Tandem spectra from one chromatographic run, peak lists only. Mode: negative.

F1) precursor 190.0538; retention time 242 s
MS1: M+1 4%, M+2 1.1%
      mass    rel_int
=====================
   58.9360          2
   77.9418          2
   84.0445         11
   98.0603         13
  112.0393          6
  142.0503         81
  146.0630          1
  148.0431        100
  155.8423          3
  184.1291          1
  190.0540         84

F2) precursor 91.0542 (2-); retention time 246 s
      mass    rel_int
=====================
   59.0126          1
   59.9662         13
   74.9897        100
   75.9612          5
   93.0004         73

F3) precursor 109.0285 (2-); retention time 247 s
      mass    rel_int
=====================
   81.0335          2
   91.0179          2
  109.0286        100

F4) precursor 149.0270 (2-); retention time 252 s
      mass    rel_int
=====================
   58.9367          3
   76.1544          3
   77.9436          4
   79.5343          4
   79.5553          4
   83.0271          4
   83.0329          4
   83.1172          4
   83.2162          3
   84.4515          4
   86.8632          4
  100.6325          4
  101.0231         16
  107.8802          5
  117.4237          4
  133.9650          5
  149.0271        100
  156.2557          4

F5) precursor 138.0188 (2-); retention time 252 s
      mass    rel_int
=====================
   94.0289        100
  121.7889          1
  133.6461          1
  138.0189         40
  155.8855          1

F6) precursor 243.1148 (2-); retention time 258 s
      mass    rel_int
=====================
   59.0127          1
   79.9562          2
   96.9591         16
  178.9868          1
  243.1151        100
  300.3244          1
  427.2168          1

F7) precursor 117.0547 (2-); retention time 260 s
      mass    rel_int
=====================
   54.2139          1
   58.9384          2
   67.2891          1
   70.3013          1
   71.0492         83
   73.0283          1
   76.3491          2
   76.4493          2
   76.5017          2
   96.2281          2
  101.4411          1
  104.9995          1
  105.2593          2
  107.8797          2
  117.0548        100
  130.6781          1
  133.7266          2

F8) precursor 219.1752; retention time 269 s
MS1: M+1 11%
      mass    rel_int
=====================
   58.9371          1
   79.9556          1
   79.9741          1
   80.0797          1
  107.8787          1
  129.0537          1
  155.9858          1
  159.0697          1
  219.1755        100

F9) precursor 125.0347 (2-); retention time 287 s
      mass    rel_int
=====================
   52.4371          3
   58.9424          4
   58.9455          3
   73.1699          4
   79.7495          5
   79.7695          4
   83.4093          5
   96.2357          5
  106.1939          4
  107.8913          6
  121.8004          5
  125.0349        100
  132.7190          4
  133.6400          7
  138.5845          5

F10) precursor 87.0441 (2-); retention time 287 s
      mass    rel_int
=====================
   58.9399          4
   70.0613          3
   70.1199          3
   70.7032          3
   73.0001          3
   73.1283          3
   73.2771          3
   76.3198          5
   76.4477          5
   76.5017          3
   77.9489          3
   79.7494          4
   83.2987          3
   83.3511          3
   87.0442        100
   91.3527          3
   95.7575          3
  100.9680          4

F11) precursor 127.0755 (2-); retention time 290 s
      mass    rel_int
=====================
   62.8494          1
   70.2852          1
   76.5318          1
   79.7648          1
   79.9207          1
   83.5207          1
   83.5254          1
   83.6499          1
   86.4676          1
   96.2300          1
   96.2359          1
  101.1171          1
  106.4872          1
  107.8909          1
  118.0982          1
  121.7902          1
  127.0757        100
  133.7193          1

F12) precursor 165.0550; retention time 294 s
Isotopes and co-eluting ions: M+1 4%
      mass    rel_int
=====================
   92.0258          2
  106.0415          9
  107.0492          3
  119.0494         77
  121.0289         11
  121.0651        100
  147.0448          2
  149.0087          3
  165.0551         56

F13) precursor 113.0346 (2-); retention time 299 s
      mass    rel_int
=====================
   51.3363          1
   54.4918          1
   64.4208          1
   68.9947        100
   70.1082          1
   70.7035          1
   73.2531          1
   76.3929          2
   83.4483          1
   83.4722          1
   83.4779          2
   85.0281          2
   96.2345          2
  101.4500          1
  107.8925          2
  113.0347         25
  132.3966          1
  133.7331          2

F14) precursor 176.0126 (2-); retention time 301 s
      mass    rel_int
=====================
   79.9564        100
   83.0127          3
   84.0444          3
   95.0127          2
   98.0234          3
  119.0491          6
  125.0235          4
  128.0345          5
  134.0018          4
  136.0340          4
  138.0315          6
  151.0036          7
  152.0109          4
  154.0177         27
  166.0267         49
  176.0128         49
  179.0348          5
  227.0021          3

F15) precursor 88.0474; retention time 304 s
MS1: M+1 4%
      mass    rel_int
=====================
   52.1719          2
   57.3890          3
   67.9769          3
   70.1203          3
   73.1351          3
   73.2231          3
   76.3484          4
   76.3746          4
   82.7085          2
   83.5566          3
   88.0475        100

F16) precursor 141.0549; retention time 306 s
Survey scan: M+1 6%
      mass    rel_int
=====================
   58.9384          1
   69.0334          2
   71.0124          1
   75.9084          1
   77.9470          1
   82.9643          1
   90.8984          1
   97.0650         27
  141.0550        100

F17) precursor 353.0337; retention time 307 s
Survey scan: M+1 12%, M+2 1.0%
      mass    rel_int
=====================
   57.0333          2
   65.0021          2
   79.9561          2
   81.0335         12
   83.0127          7
   93.0338          4
  107.0127          1
  119.0493          7
  123.0443         14
  125.0239          4
  167.0345         10
  273.0774        100
  353.0345         79

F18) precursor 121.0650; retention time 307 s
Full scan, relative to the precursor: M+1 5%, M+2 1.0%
      mass    rel_int
=====================
   65.0385          5
   73.0688          1
   93.0336          2
  106.0416         14
  107.8875          2
  119.0495         21
  121.0651        100

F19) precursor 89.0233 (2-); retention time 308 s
      mass    rel_int
=====================
   64.4139          2
   70.3111          1
   71.0125          2
   73.1290          1
   76.4764          2
   76.5589          2
   83.6507          1
   83.6853          1
   87.3877          2
   89.0235        100
   91.6376          2

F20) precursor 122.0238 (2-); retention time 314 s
      mass    rel_int
=====================
   70.6978          4
   73.3948          4
   76.6234          4
   78.0335         19
   79.9627          4
   83.4735          4
   83.4790          4
   83.8065          4
   87.4373          5
   87.6933          4
   87.7243          4
   91.6063          4
   96.2258          3
  107.0444          5
  107.8804          5
  120.0529          5
  122.0238        100
  133.8313          4

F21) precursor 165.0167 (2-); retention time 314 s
      mass    rel_int
=====================
   92.0257          2
   93.0335          1
  106.0415         14
  107.0492          2
  119.0494         73
  121.0287          8
  121.0650        100

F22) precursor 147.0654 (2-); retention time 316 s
      mass    rel_int
=====================
   71.0492         61
   99.0443          2
  129.0547          4
  147.0656        100

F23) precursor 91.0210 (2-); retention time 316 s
      mass    rel_int
=====================
   59.9662         11
   74.9898        100
   75.9609          3
   91.0212         19
   93.0004         70

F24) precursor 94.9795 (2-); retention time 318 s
      mass    rel_int
=====================
   76.9690        100
   94.9796         41

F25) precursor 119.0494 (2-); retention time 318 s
      mass    rel_int
=====================
   75.7430          1
   75.8357          1
   79.1938          1
   91.0544          3
   93.0335          1
  119.0493        100

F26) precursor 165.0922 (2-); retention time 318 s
      mass    rel_int
=====================
   92.0260          2
  106.0415         12
  107.0492          2
  119.0494         74
  121.0287          7
  121.0650        100

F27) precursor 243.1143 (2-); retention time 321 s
      mass    rel_int
=====================
   75.0078          2
   79.9562          2
   96.9591         14
  109.0290          1
  243.1151        100
  345.1378          2

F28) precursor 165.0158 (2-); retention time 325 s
      mass    rel_int
=====================
   92.0257          2
  106.0414         13
  107.0492          2
  119.0494         74
  121.0286          6
  121.0650        100

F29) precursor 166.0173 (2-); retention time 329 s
      mass    rel_int
=====================
   79.9563         41
   80.9645          2
  106.0417          2
  107.0445          6
  108.0524          2
  119.0493         10
  120.0528         74
  121.0287          3
  121.0650         14
  122.0321          8
  122.0684        100
  135.0443          2
  149.0601          1
  166.0175         81

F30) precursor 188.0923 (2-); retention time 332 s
      mass    rel_int
=====================
   54.1264          1
   58.0287          6
   68.0494          1
   76.0580          1
   77.9401          1
   79.3061          1
   83.1325          1
   86.3621          1
  100.0755          3
  114.0915          7
  116.0488          1
  133.8522          1
  142.0866         31
  144.0440          1
  146.0816          2
  159.0622          1
  170.0817          1
  188.0925        100

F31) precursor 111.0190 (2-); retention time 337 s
      mass    rel_int
=====================
   54.1303          3
   60.6274          2
   64.4200          2
   64.9259          2
   66.5277          2
   69.1138          2
   70.7010          2
   76.1728          3
   77.9480          3
   79.6449          2
   79.7064          3
   79.7116          2
   83.3397          2
   83.7582          2
   86.3691          3
   96.2318          2
  107.8866          2
  111.0190        100

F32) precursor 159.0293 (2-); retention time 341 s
      mass    rel_int
=====================
   57.0335         23
   59.0128          1
   69.0334          7
   71.0126          2
   71.0489          1
   72.9917          2
   76.4792          1
   77.9452          2
   85.0286         12
   97.0285         60
  101.0231          2
  107.8801          1
  113.0234          5
  115.0393         19
  133.7424          2
  141.0184          7
  155.9968          2
  159.0293        100

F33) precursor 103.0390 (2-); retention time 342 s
      mass    rel_int
=====================
   54.1293          3
   54.8904          2
   57.0335         70
   75.7881          3
   75.8416          2
   79.3966          3
   82.9318          2
   82.9778          3
   83.0502          3
   83.1307          3
   86.3672          3
   91.0250          4
   91.1172          3
   95.5212          3
   95.7039          2
  103.0391        100
  107.8829          4
  121.7935          3

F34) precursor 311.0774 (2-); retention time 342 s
      mass    rel_int
=====================
  109.0286         19
  111.0076          4
  133.0287          4
  134.0365          5
  135.0445         27
  140.0168          4
  147.0442          5
  149.0601         17
  161.0601          6
  171.0451          5
  177.0555         66
  182.0279         52
  189.0555        100
  207.0662          9
  219.0664          4
  221.0456         61
  267.0882          7
  311.0778         89

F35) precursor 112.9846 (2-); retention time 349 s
      mass    rel_int
=====================
   58.9418          1
   64.8473          1
   68.9947        100
   76.6643          1
   76.8484          1
   76.8735          1
   80.1308          1
   80.3326          1
   84.0309          1
   86.3708          2
  101.6613          1
  107.8915          1
  110.3685          1
  112.9841          5
  133.8311          2

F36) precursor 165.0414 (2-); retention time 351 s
      mass    rel_int
=====================
   59.0128         12
   65.9974          2
   93.0336         11
  106.0417          2
  107.0487          1
  108.0194         19
  119.0494         17
  121.0284          2
  121.0650         33
  126.0300          7
  149.0088          1
  165.0407        100

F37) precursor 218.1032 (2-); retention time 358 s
      mass    rel_int
=====================
   71.0128          8
   71.0492         13
   88.0394        100
   99.0443          3
  146.0816         44
  218.1034         71

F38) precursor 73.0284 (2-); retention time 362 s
      mass    rel_int
=====================
   73.0285        100
   77.9546          1

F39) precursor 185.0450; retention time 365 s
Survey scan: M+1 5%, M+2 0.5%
      mass    rel_int
=====================
   55.0178          8
   59.0237          2
   81.0330          1
   83.1110          1
   97.0280          3
   98.0113          9
  113.0348          8
  123.0071          3
  123.0433          1
  125.0238         79
  125.0340         14
  127.0131          1
  134.0634          1
  142.0615         58
  167.0343          4
  185.0453        100

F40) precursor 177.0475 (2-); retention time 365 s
      mass    rel_int
=====================
   59.0128         18
   67.0175          5
   79.1170          4
   81.0331          8
   85.0280          5
   87.0071         11
   93.0337         39
  109.0285         19
  111.0436         12
  119.0488          4
  121.0280          9
  129.0176          4
  135.0437         12
  137.0600         38
  173.0444          8
  177.0479         81
  181.0503        100
  182.0532          8

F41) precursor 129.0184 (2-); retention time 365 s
      mass    rel_int
=====================
   73.2053          4
   73.2454          4
   76.8312          4
   83.2675          4
   83.5729          4
   83.6995          5
   85.0284        100
   86.3738          4
   91.8377          4
   94.8060          4
  101.0234         40
  106.5118          4
  111.0012          4
  120.6190          4
  121.8008          4
  129.0185         69
  133.5399          6
  133.5502          5

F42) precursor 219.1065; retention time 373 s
      mass    rel_int
=====================
   58.9416          1
   59.0127          1
   71.0127         11
   71.0491         13
   72.0161          2
   72.0525          9
   79.9413          2
   87.0074          8
   87.0439          1
   88.0394        100
   89.0427         52
   99.0436          3
  100.0471          2
  146.0815         22
  147.0854         38
  155.9423          3
  159.0834          1
  219.1071         95

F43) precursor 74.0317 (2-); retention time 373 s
      mass    rel_int
=====================
   52.6920          1
   54.1265          1
   70.1279          1
   74.0318        100
   76.3533          1
   80.0101          1
   85.9306          1
   87.5999          1
   91.6098          1

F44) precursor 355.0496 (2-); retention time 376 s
      mass    rel_int
=====================
   59.0128          8
   60.9920          5
   67.0179         16
   69.0335          6
   81.0336          5
   85.0284          5
   87.0078         12
   93.0336        100
  109.0284          6
  111.0443         12
  121.0286          5
  135.0444          5
  155.0342          6
  173.0451         89
  181.0500         11
  191.0558         31
  275.0931         17
  355.0515         47

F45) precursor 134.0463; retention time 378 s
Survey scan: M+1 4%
      mass    rel_int
=====================
   92.0244          5
  107.0354         19
  134.0464        100

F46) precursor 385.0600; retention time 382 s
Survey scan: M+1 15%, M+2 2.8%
      mass    rel_int
=====================
   79.9561          1
   81.0333          3
   83.0127          3
   96.9591         19
   97.0285          2
   99.0439          2
  107.0494          2
  108.0204          1
  109.0283          2
  121.0287          2
  122.0364          3
  134.0364          5
  137.0241          4
  151.0391          4
  221.0825          2
  300.3292          1
  305.1035         69
  385.0605        100

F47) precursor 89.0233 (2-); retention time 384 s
      mass    rel_int
=====================
   56.7871          1
   58.9433          2
   59.0124          2
   64.6564          1
   67.3810          1
   70.1146          1
   73.2357          1
   76.4190          2
   76.5762          2
   77.9548          2
   79.9374          2
   86.3719          1
   86.3773          2
   89.0234        100
   96.1263          1
  101.1929          2
  101.4507          1
  107.8914          1

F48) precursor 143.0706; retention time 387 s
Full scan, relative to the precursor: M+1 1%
      mass    rel_int
=====================
   53.9268          1
   58.9420          1
   59.0128         15
   80.0194          1
   95.0492          6
   97.0649         27
   99.0806          1
  107.8890          1
  125.0604          2
  141.0552         11
  143.0707        100

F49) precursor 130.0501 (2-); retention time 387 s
      mass    rel_int
=====================
   64.3550          2
   72.7860          2
   72.9137          2
   74.0236          3
   77.9478          2
   83.0598          2
   83.1692          2
   83.2017          2
   83.2070          2
   83.2355          2
   85.0283          4
   86.0319         24
   87.0542          2
   88.0394        100
  102.0265         10
  107.8832          2
  110.3226          2
  130.0499         11

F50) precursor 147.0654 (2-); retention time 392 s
      mass    rel_int
=====================
   57.0334          5
   58.9421          1
   59.0128         44
   71.0492         16
   73.0648          2
   76.5087          1
   79.3546          1
   79.5032          1
   80.3045          1
   83.0491          4
   83.1613          1
   86.3713          1
   87.0467          1
   96.2368          1
   99.0441          1
  101.0598         44
  129.0549          1
  147.0656        100

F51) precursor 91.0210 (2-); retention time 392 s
      mass    rel_int
=====================
   59.0125          1
   59.9662         11
   74.9897        100
   75.9612          5
   91.0212         19
   93.0004         68

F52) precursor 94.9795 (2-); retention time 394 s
      mass    rel_int
=====================
   76.9690        100
   94.9796         44

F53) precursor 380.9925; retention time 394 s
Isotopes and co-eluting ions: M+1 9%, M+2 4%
      mass    rel_int
=====================
   63.0229          6
   65.0022         11
   83.0127          5
   93.0336          3
  107.0130          9
  121.0286          6
  139.0391          1
  149.0233          1
  151.0030         10
  178.9981          3
  301.0359        100
  380.9930         62

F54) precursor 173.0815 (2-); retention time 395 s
      mass    rel_int
=====================
   59.0128         52
   70.6985          1
   73.2686          1
   76.4897          1
   76.4949          1
   79.9005          1
   83.6089          1
   91.4829          1
  101.1654          1
  101.3873          1
  109.0646          1
  111.0433          5
  113.0598         10
  129.0541          3
  133.6526          1
  155.0334          2
  155.8884          1
  173.0815        100

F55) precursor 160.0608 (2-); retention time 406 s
      mass    rel_int
=====================
   58.0287         49
   70.0287         14
   72.0443          7
   74.0237         88
   84.0444          3
   86.3660          2
   88.0393          8
   98.0237         21
   98.0600          7
  100.0393          2
  114.0552         11
  116.0344         30
  118.0503         10
  130.0499         14
  133.7329          2
  142.0503          9
  155.9850          2
  160.0610        100

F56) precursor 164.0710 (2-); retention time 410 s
      mass    rel_int
=====================
   72.0080         26
   77.9441          1
   80.2588          1
  101.6056          1
  106.0275          9
  120.0441          3
  121.0505          4
  133.9363          1
  147.0445        100
  149.0337          2
  156.2163          1
  156.2299          1
  164.0706         92

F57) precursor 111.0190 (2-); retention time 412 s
      mass    rel_int
=====================
   58.9379          5
   73.3520          5
   73.3565          4
   73.3899          5
   76.6163          5
   77.9448          4
   80.0164          4
   80.0405          4
   83.6996          5
   83.7116          4
   83.7203          4
   83.7411          5
   83.7685          4
   91.8613          4
  101.3325          5
  101.3394          4
  101.5404          4
  111.0190        100

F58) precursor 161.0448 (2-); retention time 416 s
      mass    rel_int
=====================
   57.0333          3
   59.0125          3
   70.0285          2
   71.0129          4
   71.0321          2
   72.9921         32
   74.0237         18
   75.0270          8
   81.0332          3
   87.0439          2
   88.0392          1
   98.0233          1
   99.0276          4
   99.0442         33
  116.0347          4
  117.0381          7
  143.0343        100
  161.0445         17

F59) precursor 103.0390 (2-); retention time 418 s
      mass    rel_int
=====================
   53.1165          1
   54.1296          2
   58.9391          2
   59.0128        100
   61.5566          1
   62.9081          1
   68.2253          2
   73.0613          2
   73.3166          2
   79.9535          2
  103.0391         28
  107.8826          2

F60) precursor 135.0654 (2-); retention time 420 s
      mass    rel_int
=====================
   58.9419          5
   59.0125         19
   65.0133          6
   71.0129         23
   73.0281         20
   76.6488          6
   76.6538          6
   76.6591          5
   80.0981          4
   80.1265          4
   83.7702          4
   83.8838          4
   85.0287         21
   87.0440          5
   91.9435          5
   92.0244        100
  117.0543          6
  135.0650         18

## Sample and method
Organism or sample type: Homo sapiens
Instrument: Thermo Q Exactive HF hybrid Orbitrap
Study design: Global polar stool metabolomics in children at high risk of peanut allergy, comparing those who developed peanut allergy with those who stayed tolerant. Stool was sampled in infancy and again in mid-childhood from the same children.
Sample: material: feces; time: infancy; clinical group: peanut allergic; chromatography: HILIC; SeQuant ZIC-pHILIC (150 x 2.1 mm,5um); allergic infant: Allergic infant
Project: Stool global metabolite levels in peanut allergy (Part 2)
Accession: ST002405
